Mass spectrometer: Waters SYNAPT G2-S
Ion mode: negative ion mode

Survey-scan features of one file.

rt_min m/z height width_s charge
1.47 100.077 4.2e2 17 -
1.47 379.085 2.7e2 13 -
1.50 116.035 3.6e3 4 -
1.50 340.065 2.8e3 5 -
1.50 409.121 2.4e3 4 -
1.50 387.091 2.0e3 4 -
1.50 384.119 5.6e2 7 -
1.50 391.086 3.7e2 10 -
1.50 363.090 3.6e2 16 -
1.50 116.929 3.0e2 5 -
1.50 197.093 2.7e2 7 -
1.50 165.055 2.7e2 9 -
1.52 277.997 3.4e3 5 1
1.52 299.076 2.5e3 3 -
1.52 245.060 2.4e3 3 -
1.52 313.055 2.1e3 5 -
1.52 353.108 8.0e2 5 -
1.52 226.035 5.9e2 5 -
1.52 264.056 4.9e2 10 -
1.52 247.026 2.8e2 5 -
1.53 485.087 3.8e3 4 -
1.53 519.094 3.0e3 4 -
1.53 219.077 2.0e3 4 -
1.53 501.060 1.9e3 3 -
1.53 305.048 1.7e3 8 -
1.53 248.023 1.7e3 5 -
1.53 479.080 1.6e3 8 1
1.53 440.079 1.3e3 5 -
1.53 477.085 1.0e3 3 -
1.53 262.002 9.2e2 6 -
1.53 343.068 5.0e2 7 -
1.55 265.092 4.4e3 9 1
1.55 297.118 4.1e3 4 -
1.55 203.997 3.6e3 5 -
1.55 205.035 3.5e3 4 -
1.55 120.012 3.5e3 3 -
1.55 213.087 3.5e3 4 -
1.55 137.035 2.2e3 3 -
1.55 454.188 2.0e3 5 1
1.55 330.074 1.9e3 4 -
